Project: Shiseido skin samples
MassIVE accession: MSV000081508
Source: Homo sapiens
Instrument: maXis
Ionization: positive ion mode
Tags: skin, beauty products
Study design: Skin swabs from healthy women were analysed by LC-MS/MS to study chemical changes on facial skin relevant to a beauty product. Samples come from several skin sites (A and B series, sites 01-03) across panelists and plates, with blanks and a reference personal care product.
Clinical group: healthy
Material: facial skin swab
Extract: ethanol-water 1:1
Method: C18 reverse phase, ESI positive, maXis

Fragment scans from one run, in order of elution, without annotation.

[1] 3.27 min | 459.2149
- +++, 30-100%: 436.7150 436.2132 425.2234
- ++, 5-30%: 437.2177 428.2356 426.2271 425.7236 414.1963 370.1721 277.0963 251.0832 233.0700 207.0544 189.0438

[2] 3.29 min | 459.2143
- +++, 30-100%: 436.2142
- ++, 5-30%: 439.1122 437.2121 436.7127 425.2149 414.7072 393.1981 392.1945 277.0922 251.0828 233.0685 207.0514 196.0836 111.0419

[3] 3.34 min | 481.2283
- +++, 30-100%: 459.3511 458.8505 458.3460 447.3514 233.1315
- ++, 5-30%: 450.3654 447.8510 414.3094 410.9544 321.2031 277.1667 251.1483 207.1088 89.0836

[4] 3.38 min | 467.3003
- +++, 30-100%: 461.3857 458.9086 177.1582 133.1214 89.0831
- ++, 5-30%: 461.8896 450.3928 276.2281 254.2073 232.1909 221.1951 210.1704 188.1532 166.1339

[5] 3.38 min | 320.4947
- +++, 30-100%: 284.7183 263.1886 262.1946 259.1573 251.1429 240.1837 240.1643 233.1311 207.1120 205.0936 196.1333 174.1172 152.1015 151.0741

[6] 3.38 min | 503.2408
- +++, 30-100%: 480.8710 480.3643 469.8807 469.3720 133.1226
- ++, 5-30%: 495.3848 491.9046 481.3693 472.3803 470.3714 262.1919 251.1535 199.1503 177.1619

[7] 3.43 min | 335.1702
- +++, 30-100%: 335.1700 333.0621
- ++, 5-30%: 308.9134 284.1359 233.0696 218.0945 189.0434 188.1106 177.1078 163.0302 133.0884 90.0623 89.0899 89.0576

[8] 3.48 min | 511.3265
- +++, 30-100%: 505.2916 177.1111 133.0858 89.0596
- ++, 5-30%: 507.4967 505.7980 494.8053 403.2230 321.1237 262.1338 245.1356 239.1441 221.1383 175.0971

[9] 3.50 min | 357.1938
- +++, 30-100%: 177.1116 174.0715 133.0856 89.0605
- ++, 5-30%: 328.1655 303.1031 277.0964 263.1079 254.1434 233.0638 218.1001 207.0553 196.0864 155.1015

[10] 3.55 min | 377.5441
- +++, 30-100%: 177.1121 133.0865 89.0595
- ++, 5-30%: 371.2285 283.1741 265.1639 221.1373 199.1266 178.1158 175.0950 155.0977 131.0682 124.0810 107.0711

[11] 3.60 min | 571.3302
- +++, 30-100%: 569.3448 568.3392 221.1343 177.1118 133.0863 89.0618
- ++, 5-30%: 571.3345 474.2832 322.8310 298.6797 276.1619 220.1121 213.1337 79.9817

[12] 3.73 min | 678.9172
- +++, 30-100%: 177.1111 133.0859 89.0589
- ++, 5-30%: 678.9194 660.3962 496.8019 414.2694 385.2761 372.3094 364.2027 327.2065 283.1734 178.1144 175.0938

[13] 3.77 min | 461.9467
- +++, 30-100%: 177.1120 146.0944 133.0863 89.0609
- ++, 5-30%: 431.6598 410.8431 408.8332 359.8734 262.8922 219.0508 186.1163 156.0766 117.0906 102.0680

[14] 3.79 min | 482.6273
- +++, 30-100%: 456.2433 332.8722 283.1744 178.1137 177.1134 159.0721 133.0865 102.0684 89.0607
- ++, 5-30%: 428.9395 354.8868 132.0751 116.9972 91.0826

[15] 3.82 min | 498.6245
- +++, 30-100%: 481.2570 358.1079 221.1404 177.1123 166.0898 133.0871 102.0684 89.0597
- ++, 5-30%: 398.1050 392.8500 303.3173 283.1786 272.0962 203.1295

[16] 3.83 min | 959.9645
- +++, 30-100%: 959.9700
- ++, 5-30%: 835.7599 715.9050 648.3188 637.2299 627.5264 606.1938 541.3735 460.1016 447.1436 405.1559 299.0651 263.0889 233.0149

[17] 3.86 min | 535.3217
- +++, 30-100%: 177.1125 133.0869 89.0599
- ++, 5-30%: 479.8353 428.8524 328.8882 283.1715 265.1693 244.1586 221.1379 175.1041 155.1017 88.0542 80.0544

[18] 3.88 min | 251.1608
- +++, 30-100%: 251.1606
- ++, 5-30%: 234.9495 234.1505 233.1534 203.9236 140.9146
- +, 0-5%: 240.9500 236.7926 236.0953 232.9636 215.2348 203.0755 198.9200

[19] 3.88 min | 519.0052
- +++, 30-100%: 512.0123 507.4982 498.4992 320.9225
- ++, 5-30%: 519.0112 497.9430 491.7490 470.7847 463.9811 454.9232 344.1820 341.9403 283.0929 95.0161

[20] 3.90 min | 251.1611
- +++, 30-100%: 251.1607
- ++, 5-30%: 234.9566 233.1506
- +, 0-5%: 244.9545 234.1613 227.9532 227.0385 216.9462 193.1575 180.9307 176.1012 167.1073 167.0026 133.9749

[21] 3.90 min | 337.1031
- +++, 30-100%: 337.1013 283.0699 237.8715 225.9012
- ++, 5-30%: 335.2116 329.9072 322.1573 314.1223 310.9027 277.0670 275.0984 245.1482 235.1454 212.9212

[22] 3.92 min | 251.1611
- +++, 30-100%: 251.1645
- ++, 5-30%: 234.9597 211.1488 179.0954
- +, 0-5%: 247.0593 245.9711 238.0908 236.9551 234.9164 234.0585 233.9664 229.9915 216.9425 211.0583

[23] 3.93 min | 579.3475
- +++, 30-100%: 579.3453 576.9937 559.5535 541.2502 530.5560 510.3507 464.7366 406.0637 222.1373 221.1638 177.1140 133.0913 89.0593 87.0472

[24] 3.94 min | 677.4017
- +++, 30-100%: 621.7498 618.2381 571.7438 556.5768 481.7847 475.7661 462.0279 441.1098 353.8390 210.1069 177.1126 133.0861 103.0750 87.0440

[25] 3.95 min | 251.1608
- +++, 30-100%: 251.1632
- ++, 5-30%: 234.9534 233.1503 216.9411 213.9116 198.9263 98.0592
- +, 0-5%: 207.0627 175.1362

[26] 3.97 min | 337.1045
- +++, 30-100%: 337.1034
- ++, 5-30%: 335.2256 335.1784 329.1669 308.8979 296.8935 276.8780 275.1677 266.8960 259.2029 242.0468 197.0231 145.1226 101.0611

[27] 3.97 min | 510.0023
- +++, 30-100%: 507.4973 507.3161
- ++, 5-30%: 508.3098 507.9863 507.7840 498.4861 486.2680 421.4963 418.8533 377.2165 232.1259 177.1105 167.0713 140.1523

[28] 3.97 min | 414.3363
- +++, 30-100%: 414.3365
- ++, 5-30%: 412.2153 371.0624 369.8508 356.8696 330.8918 290.8980 289.8887 282.8560 231.0248 227.0895 215.1060 191.1352 167.0816

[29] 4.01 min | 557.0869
- +++, 30-100%: 461.8667 178.1135 177.1175 133.0855 89.0590
- ++, 5-30%: 512.8918 409.2057 334.8517 305.1811 298.1736 283.1694 251.1055 146.0931 131.0776

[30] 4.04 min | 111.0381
- +++, 30-100%: 100.0339 97.0285 93.9472 88.0229

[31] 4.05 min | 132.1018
- +++, 30-100%: 132.1046 86.0940
- ++, 5-30%: 113.9629

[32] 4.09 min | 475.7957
- +++, 30-100%: 473.2349 464.8394 412.8954 319.1856 310.8644 268.0689 245.1414 202.1198 195.1091 191.1312 175.1015 147.0997 142.0295 87.0804

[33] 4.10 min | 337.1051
- +++, 30-100%: 337.1057
- ++, 5-30%: 326.9033 321.1983 321.1296 319.1962 317.0652 307.9057 305.1494 301.1847 297.8975 269.9129 258.9416 243.9190 105.0720

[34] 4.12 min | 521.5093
- +++, 30-100%: 507.5007 133.0851
- ++, 5-30%: 511.0019 507.9978 499.0029 498.4900 453.9247 307.1064 248.9165 243.1496 215.0215 177.1113 164.1033 87.0445

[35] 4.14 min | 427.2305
- +++, 30-100%: 427.2305
- ++, 5-30%: 394.2081 391.9547 385.1707 382.8464 341.9059 339.8840 329.8804 310.1896 294.8953 285.3568 271.1761 245.1385 136.9184

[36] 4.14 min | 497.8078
- +++, 30-100%: 488.5929 456.9126 351.3515 350.8777 314.8772 250.9072 243.9587 242.0380 239.1413 232.1328 203.1074 184.1153 147.1072 103.0797

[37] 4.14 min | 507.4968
- +++, 30-100%: 507.5005 502.0726 498.4924 364.3512 147.1060 103.0748
- ++, 5-30%: 505.8812 475.8203 400.3584 349.2002 279.1816 207.0548 117.0926 89.0605

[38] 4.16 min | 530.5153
- +++, 30-100%: 527.2946 517.0953 228.1593 221.1438 133.0874 103.0777
- ++, 5-30%: 528.2968 520.0059 509.9948 498.5207 333.8491 247.1282 246.1475 196.0898

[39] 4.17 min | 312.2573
- +++, 30-100%: 312.2528 295.2250 277.2115
- ++, 5-30%: 310.1921 301.9019 262.9213 259.2082 245.1039 215.1765 172.1670 154.1568 149.0607 112.0822 111.1163

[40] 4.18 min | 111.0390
- +++, 30-100%: 100.0365 97.0311 79.0179
- ++, 5-30%: 100.9909 99.0042 91.0273 88.0221 74.9860 74.9297

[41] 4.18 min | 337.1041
- +++, 30-100%: 337.1026
- ++, 5-30%: 335.2205 335.1842 326.9265 325.1344 282.9090 277.9470 273.1926 272.8847 243.1573 176.1472 93.0750
- +, 0-5%: 280.9387

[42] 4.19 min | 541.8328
- +++, 30-100%: 534.4147 507.4948 485.2756 446.8638 419.3738 369.1929 283.1711 281.9474 269.0777 224.1331 177.1104 117.0950
- ++, 5-30%: 541.8266 326.1021

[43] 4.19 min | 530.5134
- +++, 30-100%: 525.2741 511.6106 507.5009 498.4915 484.3755 480.9989 465.8557 402.8569 397.4767 369.1861 281.1884 124.0810 103.0766 89.0579

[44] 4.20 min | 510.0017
- +++, 30-100%: 507.5066 133.0864 89.0603
- ++, 5-30%: 508.1151 507.9920 498.4905 480.4834 395.9785 283.1747 261.1295 222.1402 177.1655 177.1161 131.0678

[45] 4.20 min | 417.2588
- +++, 30-100%: 369.3925 332.8781 273.0969 253.1826 253.1550 235.1603 167.0710 160.0940 147.1024 133.0846 103.0743
- ++, 5-30%: 354.2240 268.1615 121.0371

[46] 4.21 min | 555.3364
- +++, 30-100%: 454.1502 429.3632 385.2527 332.1822 329.8820 309.1989 257.1691 250.1547 224.1374 215.1510 195.1101 117.0895 103.0747 89.0595

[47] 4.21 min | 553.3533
- +++, 30-100%: 551.3198 535.4139 527.9904 482.0161 394.1681 364.8734 323.8460 292.8874 251.0770 217.1226 199.1382 161.1177 147.1067 103.0782

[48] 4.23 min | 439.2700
- +++, 30-100%: 177.1120 161.1169 147.1032 103.0759
- ++, 5-30%: 393.2163 341.8564 340.8932 314.1749 261.1606 210.1376 209.1414 195.1125 158.0944 117.0958

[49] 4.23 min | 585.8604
- +++, 30-100%: 585.8596 583.3920 368.8743 266.0042 191.1256 133.0853 103.0756 89.0609 87.0412
- ++, 5-30%: 333.8617 199.1273 155.0964 145.0909 131.0697

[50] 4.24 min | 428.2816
- +++, 30-100%: 426.2563 417.8488 147.1020 133.0845 103.0748
- ++, 5-30%: 419.1501 410.8559 273.8553 260.9150 239.0878 235.1541 210.0892 209.1533 175.0930

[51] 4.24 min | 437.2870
- +++, 30-100%: 435.1624 386.2151 377.2245 299.9000 226.8877 217.1270 200.1449 177.1154 161.1145 147.0999 117.0897 103.0748
- ++, 5-30%: 317.1588 253.1548

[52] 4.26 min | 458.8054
- +++, 30-100%: 314.1767 147.1039 117.0877 103.0759
- ++, 5-30%: 363.1503 347.2339 325.3151 309.1956 272.1669 250.0837 233.0862 219.1569 195.1141 117.1024

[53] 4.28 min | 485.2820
- +++, 30-100%: 485.2859
- ++, 5-30%: 452.8314 374.1545 327.8932 260.1664 259.0566 209.1204 202.1168 180.1047 177.1134 147.1017 133.0865 117.0882 103.0768

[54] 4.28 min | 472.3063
- +++, 30-100%: 301.0953 227.0570 209.0420 103.0741
- ++, 5-30%: 455.2857 366.1991 263.0793 245.1325 237.1355 216.0639 215.1336 161.1135 134.0967 117.0891

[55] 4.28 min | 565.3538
- +++, 30-100%: 565.3597
- ++, 5-30%: 563.3766 562.3354 534.7773 520.4250 498.4807 489.2970 471.1888 439.8713 413.7882 365.1928 145.0665 117.0903 89.0588

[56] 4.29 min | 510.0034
- +++, 30-100%: 508.2991 507.8021 507.2953
- ++, 5-30%: 507.4934 498.4939 492.0034 442.4886 412.1248 395.4849 320.9141 191.1201 184.0716 153.0219 102.0679

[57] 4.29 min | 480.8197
- +++, 30-100%: 147.1008 117.0896 103.0755
- ++, 5-30%: 428.8504 416.9796 392.8248 381.1809 336.8734 209.1212 191.1303 180.0975 161.1227 89.0592 87.0466

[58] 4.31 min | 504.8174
- +++, 30-100%: 504.8109 489.2697 237.1626 180.1097 147.1012 133.0860 117.0926 103.0774 89.0595
- ++, 5-30%: 419.2055 275.1642 231.1423 131.0691 118.0973

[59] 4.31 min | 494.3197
- +++, 30-100%: 147.1034 103.0754
- ++, 5-30%: 432.8101 409.3717 403.8617 319.1122 309.6885 260.0402 184.1220 162.1115 151.0846 133.0850 117.0915 104.0762

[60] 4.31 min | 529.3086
- +++, 30-100%: 529.3093
- ++, 5-30%: 527.3352 526.8343 526.2921 498.4955 424.2385 173.1029 147.1022 133.0843 131.1072 103.0744
- +, 0-5%: 243.1255 202.1272 117.0931

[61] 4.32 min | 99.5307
- +++, 30-100%: 97.0288 88.0214
- ++, 5-30%: 80.9893

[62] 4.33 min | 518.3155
- +++, 30-100%: 516.5011 509.5759 507.5004 498.4983 235.1525 175.0993 147.0990 133.0875 131.1048 117.0916 103.0742
- ++, 5-30%: 274.8895 217.1466 167.0974

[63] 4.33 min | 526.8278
- +++, 30-100%: 414.8232 348.2997 331.7325 177.1133 147.1024 103.0769
- ++, 5-30%: 519.4910 449.2338 328.1938 289.1562 264.1241 151.0948 89.0556 88.0838

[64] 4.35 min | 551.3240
- +++, 30-100%: 551.3214 103.0746
- ++, 5-30%: 549.3510 549.3038 548.8210 548.3116 460.8733 368.2527 284.1772 253.1705 246.1390 221.1554 147.1181 133.0873

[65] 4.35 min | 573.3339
- +++, 30-100%: 573.3336
- ++, 5-30%: 571.3600 570.8615 570.3176 177.1113 117.0888 103.0757 89.0592
- +, 0-5%: 571.8226 553.6273 249.1692 222.1428 134.0882 88.0495

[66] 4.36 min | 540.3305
- +++, 30-100%: 498.4849 471.2738 260.9100 179.1213 177.1131 133.0828 117.0946 103.0764
- ++, 5-30%: 507.8091 476.8245 360.3624 315.9823 304.3795 290.1671

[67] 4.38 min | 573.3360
- +++, 30-100%: 573.3376 103.0744
- ++, 5-30%: 571.3510 570.8624 427.1024 263.1449 221.1365 177.1102 175.0966 157.0181 147.1050 133.0846 117.0926 89.0599

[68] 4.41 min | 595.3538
- +++, 30-100%: 595.3474 377.1904 175.0965 133.0854 103.0747
- ++, 5-30%: 592.3562 579.6909 558.4949 532.1094 371.2315 317.1364 195.1139 147.1047 89.0587

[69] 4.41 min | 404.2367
- +++, 30-100%: 404.2375 319.0207 316.1772 191.1280 117.0941 103.0820
- ++, 5-30%: 401.7274 388.8991 371.1306 350.8326 277.0315 272.8830 245.1383 218.1005

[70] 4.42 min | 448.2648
- +++, 30-100%: 448.2651 103.0754
- ++, 5-30%: 446.7403 445.7971 445.7523 421.2368 377.2245 359.2043 224.1321 182.1022 147.1077 133.0874 117.0910 89.0610

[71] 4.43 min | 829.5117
- +++, 30-100%: 829.5136
- ++, 5-30%: 377.0737 243.0463
- +, 0-5%: 827.9591 827.4902 826.9736 825.9693 809.0919 680.3846 660.1866 552.2327 238.1279 179.1257 113.0616

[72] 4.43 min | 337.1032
- +++, 30-100%: 337.1040
- ++, 5-30%: 335.1311 326.9105 321.3113 308.9112 290.8913 289.1017 282.1705 275.0389 244.8650 162.1300 139.0477 125.0938 110.0726

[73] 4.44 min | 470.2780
- +++, 30-100%: 470.2782
- ++, 5-30%: 468.3026 467.7844 467.2701 421.2431 224.1258 191.1306 177.1131 147.1024 133.0854 129.0895 117.0924 103.0756
- +, 0-5%: 190.1221

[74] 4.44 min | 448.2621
- +++, 30-100%: 448.2678 147.1041 133.0862 103.0753
- ++, 5-30%: 446.2989 429.3276 404.2272 392.8277 339.9937 199.1260 191.1299 173.1145 173.0992 161.1214

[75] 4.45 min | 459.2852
- +++, 30-100%: 133.0861 117.0913 103.0750
- ++, 5-30%: 386.8888 346.1875 288.9929 235.1554 233.0668 221.1417 180.1098 177.1100 161.1168 147.1046 89.0631

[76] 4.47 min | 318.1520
- +++, 30-100%: 299.8994 295.9135 290.9004 286.1426 277.1372 257.1241 254.8741 232.9346 200.1017 200.0475 191.0397 187.9103 161.0323 153.0316

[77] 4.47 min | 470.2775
- +++, 30-100%: 470.2780
- ++, 5-30%: 468.2906 467.7854 467.7755 323.8932 253.1567 235.1533 177.1093 176.1045 161.1159 147.1001 133.0826 103.0762 89.0602

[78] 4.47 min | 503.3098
- +++, 30-100%: 147.1036 133.0860 103.0758
- ++, 5-30%: 417.7077 331.1825 311.2085 283.1694 267.1753 265.1591 221.1386 177.1078 161.1163 117.0943 102.0689

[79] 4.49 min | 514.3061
- +++, 30-100%: 514.3045 103.0747
- ++, 5-30%: 511.8239 511.3023 246.1395 235.1592 195.1259 177.1104 161.1185 147.1033 133.0851 117.0908 104.0801 89.0587

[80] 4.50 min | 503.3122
- +++, 30-100%: 202.1190 191.1277 177.1145 133.0877 117.0903 103.0761
- ++, 5-30%: 406.7135 369.8768 331.0424 255.1629 220.1405 165.0228 147.1046 134.9952

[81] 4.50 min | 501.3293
- +++, 30-100%: 177.1111 147.0992 103.0747
- ++, 5-30%: 499.4932 499.2974 499.0048 485.1194 405.2037 350.7877 291.1705 136.0909 133.0845 89.0578 81.0313

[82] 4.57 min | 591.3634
- +++, 30-100%: 147.0979 133.0871 103.0749 90.0664
- ++, 5-30%: 568.9637 531.3233 509.8101 379.2137 287.6870 260.1607 246.1449 202.1235 191.1284 104.0794

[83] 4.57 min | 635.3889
- +++, 30-100%: 147.1005 117.0899 103.0752
- ++, 5-30%: 583.3303 355.2364 246.1385 243.1195 237.0799 218.1321 209.1404 178.1151 177.1174 161.1195 133.0884

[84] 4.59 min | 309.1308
- +++, 30-100%: 309.1297
- +, 0-5%: 307.3041 292.9919 270.9376 269.0981 254.8762 246.8710 240.9294 229.0881 226.8929 215.1390 193.1254 167.0532 117.0933

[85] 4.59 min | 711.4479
- +++, 30-100%: 711.4500
- ++, 5-30%: 147.1025
- +, 0-5%: 709.9306 709.4126 708.4870 671.7318 451.7666 405.3664 385.1601 338.8825 160.0900 103.1402 103.0750 89.0606

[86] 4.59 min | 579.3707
- +++, 30-100%: 579.3686
- ++, 5-30%: 577.8604 577.3410 552.8792 454.0635 359.9756 231.0935 89.0685
- +, 0-5%: 487.8479 464.8425 446.6975 363.7852 295.8799 278.1314

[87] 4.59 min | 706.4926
- +++, 30-100%: 706.4973
- ++, 5-30%: 557.1733 494.9239 444.8190 341.1908 333.8518 319.1735 267.1805 161.1134 147.1026 131.1047 117.0904 103.0760 89.0562

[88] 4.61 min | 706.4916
- +++, 30-100%: 706.4921 103.0751
- ++, 5-30%: 703.2952 684.3942 609.8356 527.4999 516.3401 337.2292 326.8364 191.1287 177.1178 148.1126 145.0967 103.1078

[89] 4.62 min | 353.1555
- +++, 30-100%: 353.1573
- ++, 5-30%: 343.1837 341.3976 326.9120 325.9177 325.6599 320.8670 317.2183 313.3771 290.9018 272.8911 268.8951 228.9088 131.0856

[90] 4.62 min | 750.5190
- +++, 30-100%: 750.5176
- ++, 5-30%: 717.2277 681.5883 669.1929 667.1043 658.6693 568.3029 523.0330 520.7823 419.2228 289.2029 147.1017 129.0555 103.0724

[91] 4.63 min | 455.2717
- +++, 30-100%: 455.2707 103.0771
- ++, 5-30%: 453.2985 453.2651 452.7829 452.2683 177.1106 161.1151 147.1014 117.0926
- +, 0-5%: 239.1525 231.1567 209.1280 191.1250
